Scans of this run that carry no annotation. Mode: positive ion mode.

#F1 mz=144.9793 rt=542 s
144.9810/30,131.9616/11,123.9621/3,122.9694/7,121.9661/100,104.0443/4

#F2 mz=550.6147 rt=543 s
548.5128/21,547.3375/20,511.9919/22,386.8913/20,299.3457/28,298.3497/100,297.7076/19,262.2600/22,261.0686/18,253.8789/17,216.9258/42,212.0505/25,184.8895/27,81.0692/17

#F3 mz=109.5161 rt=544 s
106.0113/46,97.0093/100

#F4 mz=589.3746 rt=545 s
589.3779/13,587.5493/100,587.4683/5,522.8552/3,375.1985/3,364.9777/3,352.7951/5,315.0101/3,284.8063/3,268.8503/3,216.9187/7,184.8898/3,172.9821/3,80.9520/3

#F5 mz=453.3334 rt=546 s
453.3319/100,436.4254/13,389.7841/6,320.8500/8,302.8188/7,284.8151/20,216.9244/14,205.0471/9,187.0356/48,184.8875/10,184.1340/6,166.1372/7,90.9747/8,80.9493/7

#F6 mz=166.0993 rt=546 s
166.0973/96,125.0883/6,125.0755/4,124.0862/100,84.0448/9,83.0620/12

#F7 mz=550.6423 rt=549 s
548.3540/17,547.3625/16,535.5007/16,327.0182/18,301.9354/15,299.3492/19,298.3466/100,286.8887/15,280.8120/16,234.0267/17,216.9194/27,184.8925/20,140.0672/20,90.9783/21

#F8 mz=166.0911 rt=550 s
149.0804/8,149.0471/6,148.0741/9,125.0880/23,125.0723/11,124.0863/100,107.0580/13,97.0746/5,95.0538/4,84.0447/5,83.0644/6,82.0271/7

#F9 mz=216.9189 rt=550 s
215.0765/21,163.1270/23,148.9367/22,129.9622/14,116.1082/35,90.9762/12,82.9491/20,80.9482/100

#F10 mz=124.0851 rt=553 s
124.0867/100,116.9727/1,107.0592/1,84.0548/1,83.0693/1

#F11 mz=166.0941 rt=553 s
166.0979/100,150.1000/3,150.0740/2,148.0826/6,145.0824/4,132.0494/4,127.0903/3,125.0728/7,124.1506/2,124.0879/62,122.0695/3,120.0800/3,109.0392/3,84.0510/8

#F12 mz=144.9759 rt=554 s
131.9609/12,123.9686/4,122.9708/3,121.9661/100

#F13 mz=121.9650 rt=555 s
121.9653/100,82.0685/7

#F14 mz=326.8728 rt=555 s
271.1048/7,262.8993/6,248.9006/7,233.8966/12,228.8893/6,193.0880/6,185.8801/6,184.8860/8,176.9766/6,158.9655/88,158.9435/8,124.0879/8,107.9650/7,90.9781/100

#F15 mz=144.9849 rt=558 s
131.9618/10,123.9677/3,121.9666/100,103.9554/2

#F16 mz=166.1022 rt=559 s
149.0934/8,125.0799/14,124.0863/100,123.0960/7,109.0688/5

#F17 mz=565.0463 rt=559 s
565.0457/100,563.3847/35,562.3665/19,562.3248/14,544.5193/20,346.7825/16,310.3091/38,309.3206/15,294.9322/14,283.2790/13,282.2779/15,226.9504/66,158.9628/34,90.9761/21

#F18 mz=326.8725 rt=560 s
325.3290/5,324.9799/5,309.2485/5,295.1118/5,279.9059/10,254.1310/6,190.8970/5,169.9691/7,160.9109/6,158.9620/71,154.0269/4,122.9805/5,90.9770/100,80.9467/5

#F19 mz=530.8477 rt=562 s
465.2168/8,414.9774/7,365.1570/6,362.9239/9,292.9402/7,230.9864/9,227.9577/8,226.9512/100,226.8851/6,190.9000/13,184.9460/7,158.9401/6,112.0253/6,90.9779/15

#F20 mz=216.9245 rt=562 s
201.0826/83,200.1198/60,176.0823/44,175.0842/44,168.9320/44,158.9627/79,144.9831/38,90.9805/100,82.9440/60,80.9475/96

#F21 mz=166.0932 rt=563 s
166.0965/100,149.0836/3,148.0846/7,125.0837/23,124.0871/72,123.0789/5,107.0644/5,82.0692/3

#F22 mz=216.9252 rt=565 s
178.1105/27,162.1189/33,133.9352/31,90.9771/67,80.9490/100

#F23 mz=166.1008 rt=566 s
166.0979/100,148.0872/4,140.0948/3,125.0712/17,124.0865/58,107.0554/3,81.0727/3

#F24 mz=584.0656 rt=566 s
584.0655/100,582.3811/21,581.5662/16,417.2217/20,416.9006/18,377.1896/13,348.9930/16,301.2153/18,251.1114/21,250.8569/44,248.8573/16,211.0982/17,158.9540/16,147.0564/12

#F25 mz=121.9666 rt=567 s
121.9651/100,105.0689/10

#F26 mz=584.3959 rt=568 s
584.4008/100,582.8915/14,582.3660/36,579.1378/12,527.1157/8,318.9985/7,263.9653/11,248.8588/11,237.1493/8,235.9732/7,216.9276/12,132.9898/7,99.0811/7,80.9474/20

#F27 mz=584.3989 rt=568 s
584.3967/100,582.8752/26,582.3708/26,581.6628/19,528.4227/18,399.9190/14,397.0423/14,270.1483/14,226.9524/33,190.9017/14,152.9704/14,100.0980/14,90.9816/18,81.0316/49

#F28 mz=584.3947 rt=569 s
584.4026/100,582.8688/20,582.3612/42,571.1345/13,565.3989/9,487.3311/10,399.9304/9,303.2262/10,261.1717/19,216.9223/15,191.0133/9,179.0535/10,126.9724/12,90.9781/11

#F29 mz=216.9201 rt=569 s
216.9198/36,215.1208/42,215.0900/29,202.1013/33,189.1014/33,153.9307/33,148.9826/22,90.9755/100,82.9467/25,80.9503/61

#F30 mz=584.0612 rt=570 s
584.0617/100,582.3625/35,581.2829/9,559.8616/9,510.9276/9,467.9128/15,352.7788/9,282.9518/9,280.9085/9,245.1154/9,227.9586/10,217.9519/9,190.9019/10,80.9489/13

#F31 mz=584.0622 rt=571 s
584.0613/100,582.3706/38,537.4967/7,494.8953/8,418.7947/8,399.9338/7,351.7671/11,261.2104/9,250.9317/8,243.9458/7,226.9516/11,206.1463/11,117.0918/11,90.9780/12

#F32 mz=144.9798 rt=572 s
144.9807/27,131.9605/13,123.9626/5,122.9702/4,121.9662/100

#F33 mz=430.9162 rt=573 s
429.3212/21,429.2862/47,428.3102/17,362.9382/9,345.2774/8,265.9602/8,263.0006/11,231.0034/9,226.9519/100,184.0675/13,182.8896/7,158.9638/26,90.9777/27,87.0465/9

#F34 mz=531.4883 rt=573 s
531.4873/100,469.2758/5,459.4001/7,430.9166/6,360.8967/6,297.8971/5,287.9417/6,235.9588/6,226.9505/88,191.0464/5,158.9648/19,115.9638/7,93.0691/5,90.9788/12

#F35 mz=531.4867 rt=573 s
531.4859/100,529.4330/3,478.9632/3,361.0512/3,358.0203/3,302.1354/3,298.9510/3,279.0337/3,228.9520/4,226.9541/46,197.1969/4,158.9647/19,90.9771/6,90.9675/5

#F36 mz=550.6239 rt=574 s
550.6303/100,547.2463/1,491.9005/1,469.3126/1,313.8168/1,299.3458/2,298.3500/13,296.3090/1,295.1864/1,277.0024/1,276.9542/1,226.9485/2,216.9190/2,210.8853/1

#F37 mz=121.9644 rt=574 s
121.9665/100,82.0251/12

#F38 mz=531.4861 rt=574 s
531.4866/100,529.4592/1,529.4138/1,474.9128/1,420.7806/1,413.7542/1,263.2434/2,226.9496/20,206.1394/1,200.9488/1,192.8982/2,158.9630/4,117.0900/1,90.9785/6

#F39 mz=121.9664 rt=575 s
121.9637/100,94.0630/15

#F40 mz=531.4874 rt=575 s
531.4872/100,529.4712/1,529.2746/1,528.9973/1,520.8705/1,488.0421/1,436.9365/1,356.9389/1,352.7977/1,226.9500/11,216.9251/1,159.9727/1,158.9639/2,90.9778/5

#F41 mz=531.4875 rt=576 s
531.4861/100,529.4598/2,529.2600/1,463.9626/1,362.9230/3,352.8286/1,284.8206/1,237.0218/1,227.9567/1,226.9513/23,190.9034/1,158.9658/4,97.1049/1,90.9782/7

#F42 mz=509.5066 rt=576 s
509.5003/62,507.2625/11,392.8928/11,344.8643/11,299.3059/12,283.2814/11,282.2762/66,281.2933/25,271.2676/21,254.2515/100,254.2197/11,225.2281/19,216.9240/13,190.9017/12

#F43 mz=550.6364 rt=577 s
325.2197/17,299.3519/29,298.3471/100,296.3254/13,273.1748/17,252.8737/13,191.9092/12,174.9938/17,158.9640/36,152.0113/14,148.9326/19,112.8872/14,90.9783/16,80.9499/19

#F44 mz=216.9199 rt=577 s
211.9767/20,199.1174/14,192.9631/9,189.9570/12,176.1231/14,162.0856/12,133.0747/10,90.9768/59,80.9489/100

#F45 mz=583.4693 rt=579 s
583.4636/100,581.3879/11,581.0153/9,525.0220/9,505.2491/9,368.9459/11,274.9052/14,263.9547/14,261.1787/10,253.9309/10,235.1599/10,226.9459/16,90.9750/10,80.9482/17

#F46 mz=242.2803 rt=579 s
242.2816/100,197.9898/6,197.0865/10,176.0337/6,175.0313/10,171.0855/5,152.9642/9,107.9678/20,85.1005/14

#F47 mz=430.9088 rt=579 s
429.3184/12,429.2908/13,429.2509/8,429.2150/6,428.3014/8,294.9440/6,270.8818/4,227.9556/6,226.9505/100,179.0712/5,148.0309/5,129.9918/6,107.9669/4,90.9762/33

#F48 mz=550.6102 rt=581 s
548.4577/12,547.0963/12,535.6631/12,530.8450/10,458.9023/11,367.0195/10,299.3499/25,298.3476/100,218.9168/14,216.9223/22,175.9410/11,90.9756/19,89.0633/13,80.9483/28

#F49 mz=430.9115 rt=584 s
429.2843/22,361.0026/6,323.0420/5,319.9993/4,295.1152/6,294.9424/5,252.8721/9,236.9933/5,226.9525/100,226.8781/6,224.0721/6,158.9651/21,90.9774/21,80.9512/7

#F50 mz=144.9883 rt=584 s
131.9621/10,123.9680/6,122.9714/4,121.9658/100

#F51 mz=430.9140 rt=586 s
429.2851/14,428.3092/25,428.2384/7,367.1250/8,317.2230/8,295.0942/8,294.9449/7,283.8117/9,226.9508/100,226.9151/8,158.9659/31,104.0803/9,90.9774/28,80.9454/7

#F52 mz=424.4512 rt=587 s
424.4519/100,288.9722/4,276.1368/4,223.1238/4,222.9698/5,200.2024/8,196.1015/4,190.9012/9,187.0044/4,185.8908/5,162.9995/6,123.0424/4,90.9778/22,82.9453/4

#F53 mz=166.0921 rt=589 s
149.0651/5,148.0864/12,126.0789/5,125.1080/3,125.0664/8,124.9910/3,124.0865/100,107.0106/5,80.9486/4

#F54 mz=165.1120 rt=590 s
148.0883/17,125.0904/6,125.0683/4,124.0867/100,123.0749/5,120.9785/6,119.9743/10,118.9674/4,107.0610/8,87.0441/4,84.0520/6,77.0395/3

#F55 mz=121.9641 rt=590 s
121.9645/100,103.9471/13,80.9403/10

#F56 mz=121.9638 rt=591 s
121.9677/100,106.0672/14,98.9393/13,95.0563/19

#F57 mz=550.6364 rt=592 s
550.6284/100,548.4481/2,547.2770/1,507.3660/1,484.1858/1,385.9525/1,384.1743/1,378.2964/1,375.2078/1,299.3487/2,298.3472/8,216.9231/3,203.1349/1,147.0156/1

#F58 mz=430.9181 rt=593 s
429.2806/18,428.2382/11,415.2600/10,387.9764/10,362.9229/13,294.9857/10,294.9326/20,268.9512/9,226.9512/100,199.1130/9,159.9700/10,158.9678/36,140.0253/9,90.9781/31

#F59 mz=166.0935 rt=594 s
166.0972/100,148.0892/4,148.0573/2,126.0660/2,125.0761/6,124.0873/54,124.0634/3,123.0925/3,122.0849/2,120.0535/2,84.0465/5

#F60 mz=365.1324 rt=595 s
365.1362/100,349.3011/9,349.1708/8,324.1720/10,322.9767/6,259.1654/6,251.1259/6,245.1106/12,243.1050/6,226.9515/14,219.1053/7,184.8906/6,137.0448/6,90.9801/14

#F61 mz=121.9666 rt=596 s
121.9666/100,107.0731/8

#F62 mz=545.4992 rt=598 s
545.5031/100,543.3115/16,505.9846/15,374.8826/11,309.1509/13,298.3456/32,298.3229/10,253.0313/14,226.9462/15,200.9880/12,170.9673/18,149.0913/12,109.0730/11,90.9673/10

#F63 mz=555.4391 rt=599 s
555.4343/100,553.3409/16,553.2829/15,552.6315/66,552.5846/17,551.6251/17,509.5154/16,352.8050/20,328.2277/21,327.2296/15,273.1812/44,252.8785/17,226.9474/18,216.9177/16

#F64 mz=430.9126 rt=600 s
429.2803/4,429.2415/6,428.3017/4,360.8319/4,314.8568/4,312.2817/4,226.9493/100,226.8317/4,184.8891/5,158.9634/34,152.9706/4,108.9884/5,106.9716/6,90.9771/14

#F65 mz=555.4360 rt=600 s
555.4354/100,553.8477/21,553.6429/18,553.3920/14,553.3442/32,552.6377/57,352.8985/12,327.2271/38,323.0434/10,301.2067/15,299.2016/10,273.1814/20,226.9529/29,216.9270/16

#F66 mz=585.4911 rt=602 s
585.4856/100,583.4178/21,583.3641/37,582.8840/70,582.3604/55,494.8894/40,379.9175/19,352.9019/20,243.9499/15,226.9496/18,216.9190/23,200.1237/16,168.0365/15,135.9782/18

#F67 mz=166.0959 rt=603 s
166.0967/86,151.0999/6,149.0880/7,148.0898/6,146.9976/4,125.0806/9,124.1570/3,124.0866/100,123.0934/8,120.0822/5,108.0642/5,84.0450/3,80.9463/6

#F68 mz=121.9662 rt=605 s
121.9660/100,96.0605/13,80.9418/9

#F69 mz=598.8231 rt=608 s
596.5071/23,528.8480/11,504.9261/45,430.9066/17,405.1895/11,399.9332/11,363.9226/12,362.9273/43,295.8924/11,226.9822/12,226.9486/100,195.9737/12,158.9644/17,90.9765/12

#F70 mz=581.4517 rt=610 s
581.4499/100,579.6600/12,578.6600/15,578.3310/6,467.9380/11,399.9360/8,358.2000/6,326.2113/36,325.2131/12,321.2436/6,302.2114/12,301.2090/34,276.9485/7,263.9571/7

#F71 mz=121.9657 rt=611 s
121.9669/100,80.9321/13

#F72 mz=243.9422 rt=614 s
242.2819/100,242.2502/6,242.1590/10,229.0839/11,228.1572/6,216.2011/6,203.1247/8,175.9603/6,175.0338/8,163.1190/10,146.0733/6,124.0851/11,108.9565/8,107.9691/30

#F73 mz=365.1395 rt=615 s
363.2256/7,321.9140/8,297.0051/10,231.0536/7,227.9471/13,226.9538/83,224.1042/7,221.0770/7,216.9196/8,193.0839/9,170.0258/8,158.9647/100,147.1182/7,90.9762/45

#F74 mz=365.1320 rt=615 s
365.1352/100,363.1735/9,363.0558/8,298.9782/11,251.1227/6,227.9618/10,226.9472/43,210.1908/9,189.9745/9,170.0308/9,158.9653/35,123.0454/12,90.9764/39,80.9449/7

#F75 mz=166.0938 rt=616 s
166.0967/100,151.0034/3,148.0880/11,126.0580/3,125.0815/5,125.0663/4,124.0867/63

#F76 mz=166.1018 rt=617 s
148.0896/13,125.0714/10,124.0879/100,124.0641/6,123.0860/5,108.0639/4,84.0477/6,83.0618/6

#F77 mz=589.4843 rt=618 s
589.4767/29,587.5472/100,587.4950/15,545.1068/13,521.1356/7,434.9535/9,352.8866/7,331.9540/8,285.0852/11,263.2218/7,216.9193/20,203.9828/9,164.0016/7,90.9732/7

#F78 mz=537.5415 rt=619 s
471.3715/9,458.9577/8,429.9513/7,417.2326/7,403.2933/9,351.1755/7,301.3148/7,299.3055/47,283.2874/18,282.2800/100,282.2171/10,281.2924/18,190.0218/7,158.9723/7

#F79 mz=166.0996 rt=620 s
166.0973/100,150.0787/2,138.0937/4,125.0885/15,125.0720/5,124.0870/81,123.0823/3,121.0764/3,107.0618/3,86.9778/3,84.0436/5,83.0622/3

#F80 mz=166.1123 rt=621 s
148.0865/8,127.0871/5,125.0897/9,125.0698/10,125.0211/6,124.0872/100,110.0974/4,96.0530/4,84.0432/3,83.0625/5

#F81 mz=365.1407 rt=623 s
365.1382/100,363.1805/7,350.2875/7,307.1818/7,280.0370/8,265.0933/8,263.1259/8,226.9510/19,225.0646/7,181.0791/6,164.0805/6,133.9761/6,123.0439/9,90.9798/25

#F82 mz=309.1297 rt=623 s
309.1302/100,307.1875/9,270.1205/4,263.1024/3,242.9108/4,240.0832/6,239.0893/3,237.1133/5,175.1332/4,175.0402/6,172.0083/5,158.9650/5,90.9771/5

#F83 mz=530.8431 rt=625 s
529.0193/8,528.9882/8,489.7397/9,437.9722/7,436.9395/8,362.9281/13,263.9628/9,226.9514/100,216.9208/7,211.0976/8,192.0667/7,191.0182/13,158.9663/11,90.9769/31

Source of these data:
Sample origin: Homo sapiens
Mass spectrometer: impact
Sample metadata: extract: ethanol-water (9:1); material: feces; clinical group: healthy; method: C18 reverse phase, ESI positive, Maxis Impact HD; time: day 12
Title: Malawi Legume Study
Repository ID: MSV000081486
